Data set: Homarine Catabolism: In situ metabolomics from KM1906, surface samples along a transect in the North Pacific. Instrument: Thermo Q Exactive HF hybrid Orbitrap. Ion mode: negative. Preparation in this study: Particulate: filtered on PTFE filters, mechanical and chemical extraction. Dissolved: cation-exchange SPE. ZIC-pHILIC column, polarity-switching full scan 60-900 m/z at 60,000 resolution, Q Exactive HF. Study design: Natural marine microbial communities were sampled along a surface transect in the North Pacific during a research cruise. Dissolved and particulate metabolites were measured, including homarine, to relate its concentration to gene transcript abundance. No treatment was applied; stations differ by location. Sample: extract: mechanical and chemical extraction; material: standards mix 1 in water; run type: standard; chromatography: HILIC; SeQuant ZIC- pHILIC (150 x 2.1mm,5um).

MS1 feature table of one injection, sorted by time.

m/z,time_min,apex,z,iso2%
286.912,19.02,9.7e4,-,-
222.915,19.02,6.0e4,-,-
151.039,19.02,5.1e4,-,-
122.035,19.04,2.4e5,-,-
135.035,19.04,7.5e4,-,-
210.972,19.05,7.0e4,-,-
227.041,19.07,9.0e4,-,-
114.935,19.07,7.5e4,-,-
159.011,19.07,5.8e4,-,-
215.009,19.07,5.7e4,-,-
340.930,19.07,5.6e4,-,-
191.093,19.07,4.5e4,-,-
165.040,19.10,6.2e4,-,-
102.055,19.10,5.0e4,-,-
214.081,19.11,3.7e5,-,-
212.018,19.11,1.3e5,-,-
112.984,19.11,5.8e4,-,-
123.901,19.13,7.9e4,-,-
116.933,19.13,4.9e4,-,-
328.925,19.13,4.9e4,-,-
136.947,19.14,7.4e4,-,-
67.029,19.14,6.6e4,-,-
211.067,19.14,4.4e4,-,-
156.951,19.16,5.9e4,-,-
129.029,19.16,5.6e4,-,-
366.927,19.18,5.9e4,-,-
300.904,19.19,7.1e4,-,-
195.939,19.19,5.1e4,-,-
283.630,19.21,6.0e4,-,-
357.884,19.22,7.6e4,-,-
127.050,19.22,5.9e4,-,-
91.021,19.24,2.9e5,-,-
220.936,19.25,6.6e4,-,-
108.056,19.25,6.5e4,-,-
89.013,19.27,1.5e5,-,-
201.078,19.27,8.9e4,-,-
174.066,19.27,8.3e4,-,-
227.057,19.27,8.1e4,-,-
498.832,19.27,6.0e4,-,-
156.056,19.27,5.9e4,-,-
227.201,19.27,5.5e4,-,-
180.077,19.27,4.6e4,-,-
84.019,19.27,4.5e4,-,-
212.016,19.28,9.4e4,-,-
186.933,19.28,9.3e4,-,-
325.184,19.28,7.2e4,-,-
123.990,19.28,4.4e4,-,-
205.073,19.30,1.1e5,-,-
185.082,19.30,1.1e5,-,-
200.094,19.30,5.6e4,-,-
280.903,19.31,8.4e4,-,-
128.034,19.31,7.0e4,-,-
259.921,19.31,5.4e4,-,-
293.176,19.31,4.5e4,-,-
61.998,19.33,2.2e5,-,-
191.093,19.33,6.5e4,-,-
135.035,19.33,4.9e4,-,-
260.874,19.35,6.5e4,-,-
122.035,19.36,3.4e5,-,-
141.000,19.36,2.1e5,-,-
216.089,19.36,1.4e5,-,-
184.967,19.36,6.8e4,-,-
87.019,19.36,6.2e4,-,-
187.097,19.36,5.7e4,-,-
227.047,19.39,6.1e4,-,-
114.933,19.39,5.4e4,-,-
78.966,19.41,1.6e5,-,-
200.057,19.41,6.4e4,-,-
107.037,19.41,5.7e4,-,-
115.075,19.42,3.7e5,-,-
210.931,19.42,7.9e4,-,-
222.915,19.42,6.7e4,-,-
122.035,19.44,3.2e5,-,-
146.024,19.44,7.7e4,-,-
178.061,19.44,6.7e4,-,-
105.935,19.45,6.7e4,-,-
162.066,19.48,3.1e5,-,-
95.024,19.48,2.9e5,-,-
108.019,19.48,2.9e5,-,-
111.055,19.48,1.9e5,-,-
93.008,19.48,1.9e5,-,-
152.046,19.48,1.8e5,-,-
150.030,19.48,1.4e5,-,-
110.043,19.48,9.8e4,-,-
110.024,19.48,7.9e4,-,-
498.831,19.48,7.1e4,-,-
156.056,19.48,6.0e4,-,-
235.121,19.48,4.8e4,-,-
124.015,19.48,4.5e4,-,-
107.043,19.50,2.8e5,-,-
186.078,19.50,2.2e5,-,-
187.062,19.50,1.9e5,-,-
67.029,19.50,1.8e5,-,-
94.003,19.50,1.3e5,-,-
135.055,19.50,1.3e5,-,-
191.056,19.50,1.2e5,-,-
116.024,19.50,1.2e5,-,-
193.072,19.50,1.0e5,-,-
108.056,19.50,9.7e4,-,-
134.071,19.50,8.7e4,-,-
112.039,19.50,7.0e4,-,-
220.936,19.50,6.1e4,-,-
119.060,19.50,6.0e4,-,-
61.017,19.52,2.4e5,-,-
212.235,19.52,9.7e4,-,-
262.953,19.52,8.4e4,-,-
123.901,19.52,6.8e4,-,-
112.998,19.53,6.3e4,-,-
123.947,19.53,4.8e4,-,-
215.082,19.55,7.1e4,-,-
123.925,19.55,5.6e4,-,-
151.039,19.55,5.4e4,-,-
129.091,19.59,2.1e5,-,-
392.863,19.59,5.5e4,-,-
61.017,19.61,1.4e5,-,-
129.018,19.61,6.7e4,-,-
195.939,19.61,6.3e4,-,-
162.030,19.61,4.8e4,-,-
164.950,19.61,4.7e4,-,-
322.886,19.62,5.1e4,-,-
154.061,19.62,4.9e4,-,-
87.019,19.64,4.6e4,-,-
123.993,19.64,4.3e4,-,-
196.903,19.66,6.3e4,-,-
183.067,19.67,6.4e4,-,-
187.097,19.67,6.0e4,-,-
203.056,19.67,5.4e4,-,-
212.235,19.69,8.0e4,-,-
127.075,19.69,7.6e4,-,-
61.001,19.70,2.2e5,-,-
259.921,19.70,6.6e4,-,-
159.011,19.70,4.8e4,-,-
114.935,19.72,5.6e4,-,-
99.019,19.73,1.4e5,-,-
311.169,19.73,7.6e4,-,-
127.050,19.73,7.1e4,-,-
210.972,19.73,5.7e4,-,-
366.927,19.75,5.9e4,-,-
135.055,19.76,9.0e4,-,-
227.057,19.76,7.2e4,-,-
228.089,19.76,6.8e4,-,-
93.017,19.76,5.8e4,-,-
250.947,19.76,5.6e4,-,-
158.016,19.78,5.1e4,-,-
185.154,19.78,4.8e4,-,-
473.282,19.79,7.3e4,-,-
61.115,19.83,1.6e5,-,-
94.003,19.83,1.2e5,-,-
114.934,19.83,6.0e4,-,-
91.021,19.84,3.4e5,-,-
112.984,19.84,7.1e4,-,-
136.947,19.84,7.0e4,-,-
391.909,19.84,5.7e4,-,-
107.037,19.86,6.7e4,-,-
212.017,19.87,1.3e5,-,-
484.880,19.87,6.3e4,-,-
192.911,19.89,7.8e4,-,-
184.967,19.90,9.9e4,-,-
114.935,19.90,7.5e4,-,-
86.023,19.92,3.7e5,-,-
110.035,19.92,3.5e5,-,-
121.040,19.92,3.2e5,-,-
138.066,19.92,3.1e5,-,-
186.078,19.92,3.0e5,-,-
111.055,19.92,2.7e5,-,-
99.019,19.92,2.1e5,-,-
113.034,19.92,2.0e5,-,-
193.072,19.92,1.2e5,-,-
110.024,19.92,1.1e5,-,-
151.062,19.92,1.1e5,-,-
96.056,19.92,1.0e5,-,-
161.082,19.92,9.8e4,-,-
117.045,19.92,8.7e4,-,-
158.046,19.92,7.8e4,-,-
196.903,19.92,7.4e4,-,-
227.201,19.92,7.3e4,-,-
168.040,19.92,6.5e4,-,-
283.630,19.92,6.1e4,-,-
123.030,19.92,5.1e4,-,-
95.024,19.93,3.7e5,-,-
125.034,19.93,3.0e5,-,-
61.001,19.93,3.0e5,-,-
147.067,19.93,2.9e5,-,-
93.008,19.93,2.7e5,-,-
90.009,19.93,2.6e5,-,-
177.077,19.93,2.4e5,-,-
149.046,19.93,2.3e5,-,-
146.035,19.93,2.2e5,-,-
119.024,19.93,2.1e5,-,-
202.073,19.93,2.1e5,-,-
164.046,19.93,2.1e5,-,-
166.061,19.93,2.0e5,-,-
173.082,19.93,2.0e5,-,-
173.046,19.93,1.9e5,-,-
198.078,19.93,1.8e5,-,-
172.062,19.93,1.8e5,-,-
201.078,19.93,1.8e5,-,-
133.040,19.93,1.8e5,-,-
138.030,19.93,1.6e5,-,-
123.019,19.93,1.5e5,-,-
228.089,19.93,1.4e5,-,-
191.057,19.93,1.4e5,-,-
179.057,19.93,1.3e5,-,-
84.008,19.93,1.3e5,-,-
205.073,19.93,1.3e5,-,-
156.056,19.93,1.2e5,-,-
210.078,19.93,1.1e5,-,-
108.056,19.93,1.1e5,-,-
119.060,19.93,1.1e5,-,-
137.046,19.93,9.8e4,-,-
164.082,19.93,9.5e4,-,-
135.067,19.93,9.3e4,-,-
199.062,19.93,9.3e4,-,-
191.093,19.93,9.1e4,-,-
200.093,19.93,8.8e4,-,-
162.078,19.93,8.6e4,-,-
177.041,19.93,8.0e4,-,-
176.046,19.93,7.8e4,-,-
141.030,19.93,7.7e4,-,-
180.077,19.93,7.5e4,-,-
154.061,19.93,7.5e4,-,-
112.998,19.93,7.2e4,-,-
187.097,19.93,6.6e4,-,-
135.019,19.93,6.6e4,-,-
203.093,19.93,6.3e4,-,-
498.832,19.95,6.5e4,-,-
328.925,19.95,5.6e4,-,-
215.082,19.95,5.2e4,-,-
297.917,19.96,6.5e4,-,-
174.066,19.98,1.1e5,-,-
188.057,19.98,9.9e4,-,-
162.030,19.98,6.5e4,-,-
222.926,19.98,5.6e4,-,-
61.017,20.00,1.3e5,-,-
105.935,20.00,7.3e4,-,-
227.043,20.00,7.2e4,-,-
210.931,20.00,6.4e4,-,-
192.023,20.00,5.0e4,-,-
141.000,20.01,2.3e5,-,-
262.953,20.01,8.2e4,-,-
146.024,20.01,7.4e4,-,-
92.032,20.01,7.2e4,-,-
151.039,20.01,5.7e4,-,-
473.282,20.01,5.1e4,-,-
237.124,20.03,9.7e4,-,-
84.019,20.04,1.1e5,-,-
176.928,20.04,5.7e4,-,-
61.036,20.04,5.2e4,-,-
111.008,20.04,4.8e4,-,-
108.019,20.06,3.2e5,-,-
97.039,20.06,2.7e5,-,-
161.046,20.06,2.2e5,-,-
135.030,20.06,1.5e5,-,-
185.082,20.06,1.1e5,-,-
158.035,20.06,9.9e4,-,-
168.041,20.06,9.3e4,-,-
158.046,20.06,8.6e4,-,-
232.084,20.06,7.2e4,-,-
94.040,20.06,6.9e4,-,-
165.040,20.06,6.5e4,-,-
260.874,20.06,5.6e4,-,-
199.007,20.07,1.0e5,-,-
225.089,20.07,9.0e4,-,-
169.051,20.07,6.1e4,-,-
124.000,20.07,5.5e4,-,-
88.003,20.09,6.1e4,-,-
235.121,20.09,5.8e4,-,-
99.044,20.09,5.2e4,-,-
81.045,20.14,3.4e5,-,-
179.057,20.14,1.1e5,-,-
112.039,20.14,1.1e5,-,-
151.062,20.14,1.0e5,-,-
94.003,20.14,9.9e4,-,-
128.034,20.14,9.0e4,-,-
325.184,20.14,8.8e4,-,-
334.896,20.14,7.0e4,-,-
153.030,20.14,6.9e4,-,-
322.886,20.15,8.8e4,-,-
129.018,20.15,6.2e4,-,-
196.903,20.15,6.1e4,-,-
259.921,20.15,5.6e4,-,-
162.030,20.15,5.6e4,-,-
61.009,20.15,5.5e4,-,-
498.832,20.17,6.2e4,-,-
200.057,20.17,5.9e4,-,-
116.959,20.17,5.6e4,-,-
118.941,20.18,7.1e4,-,-
173.103,20.18,5.1e4,-,-
199.062,20.20,6.3e4,-,-
116.034,20.20,6.0e4,-,-
392.863,20.20,4.7e4,-,-
101.060,20.21,3.0e5,-,-
158.071,20.21,5.7e4,-,-
134.972,20.23,2.5e5,-,-
176.046,20.23,6.8e4,-,-
115.029,20.23,6.0e4,-,-
113.023,20.23,5.7e4,-,-
227.047,20.24,9.8e4,-,-
350.860,20.24,8.4e4,-,-
114.935,20.24,8.0e4,-,-
215.009,20.24,6.0e4,-,-
237.124,20.28,7.8e4,-,-
142.040,20.28,6.7e4,-,-
196.062,20.28,5.9e4,-,-
61.001,20.29,2.9e5,-,-
116.982,20.31,6.1e4,-,-
212.235,20.32,5.5e4,-,-
414.845,20.32,4.7e4,-,-
458.840,20.34,1.0e5,-,-
132.019,20.34,6.7e4,-,-
143.107,20.35,2.8e5,-,-
158.126,20.35,5.1e4,-,-
420.855,20.37,1.1e5,-,-
328.925,20.37,7.1e4,-,-
360.888,20.37,6.9e4,-,-
63.961,20.37,6.2e4,-,-
273.883,20.38,9.4e4,-,-
123.901,20.38,7.7e4,-,-
473.282,20.38,7.3e4,-,-
325.184,20.38,7.0e4,-,-
128.034,20.38,6.4e4,-,-
112.998,20.38,4.4e4,-,-
151.050,20.40,8.3e4,-,-
111.008,20.40,4.9e4,-,-
480.821,20.40,4.6e4,-,-
61.036,20.42,6.2e4,-,-
184.967,20.43,9.2e4,-,-
484.880,20.43,8.2e4,-,-
195.939,20.45,6.4e4,-,-
151.039,20.45,4.5e4,-,-
311.169,20.46,7.7e4,-,-
536.816,20.46,6.6e4,-,-
159.030,20.48,6.6e4,-,-
199.062,20.48,5.9e4,-,-
154.061,20.49,7.3e4,-,-
227.046,20.51,7.0e4,-,-
418.848,20.51,6.8e4,-,-
158.016,20.52,5.5e4,-,-
176.928,20.54,5.9e4,-,-
206.163,20.54,5.7e4,-,-
220.936,20.54,5.1e4,-,-
136.947,20.54,4.9e4,-,-
222.914,20.56,8.7e4,-,-
118.941,20.56,8.4e4,-,-
87.019,20.56,5.8e4,-,-
140.977,20.56,4.6e4,-,-
114.935,20.57,6.9e4,-,-
128.034,20.57,6.9e4,-,-
153.030,20.57,6.4e4,-,-
392.863,20.57,6.2e4,-,-
187.097,20.57,6.2e4,-,-
394.974,20.57,5.3e4,-,-
212.235,20.59,8.1e4,-,-
112.039,20.59,6.8e4,-,-
283.630,20.59,5.4e4,-,-
159.011,20.59,4.7e4,-,-
133.040,20.60,2.3e5,-,-
177.077,20.60,2.2e5,-,-
119.024,20.60,2.0e5,-,-
227.057,20.60,1.3e5,-,-
137.046,20.60,1.0e5,-,-
337.898,20.60,8.8e4,-,-
123.030,20.60,6.4e4,-,-
259.921,20.60,5.5e4,-,-
93.017,20.60,4.4e4,-,-
176.046,20.62,1.1e5,-,-
200.057,20.62,9.8e4,-,-
164.082,20.62,8.3e4,-,-
262.953,20.62,5.0e4,-,-
123.962,20.62,5.0e4,-,-
72.008,20.63,9.0e4,-,-
107.037,20.63,7.5e4,-,-
256.914,20.63,6.2e4,-,-
185.083,20.65,1.1e5,-,-
176.082,20.65,8.2e4,-,-
172.051,20.65,7.2e4,-,-
122.024,20.65,5.5e4,-,-
229.084,20.65,5.3e4,-,-
99.044,20.65,4.8e4,-,-
350.860,20.66,8.7e4,-,-
103.039,20.68,9.1e4,-,-
237.124,20.68,7.1e4,-,-
135.035,20.68,5.4e4,-,-
144.056,20.70,2.3e5,-,-
202.073,20.70,2.2e5,-,-
116.024,20.70,2.0e5,-,-
61.027,20.70,4.4e4,-,-
149.046,20.71,3.1e5,-,-
160.051,20.71,2.9e5,-,-
173.082,20.71,2.4e5,-,-
173.046,20.71,2.4e5,-,-
216.089,20.71,2.4e5,-,-
172.062,20.71,2.2e5,-,-
198.078,20.71,1.9e5,-,-
120.019,20.71,1.8e5,-,-
178.061,20.71,1.7e5,-,-
89.013,20.71,1.3e5,-,-
293.891,20.71,1.3e5,-,-
151.062,20.71,1.3e5,-,-
156.056,20.71,1.2e5,-,-
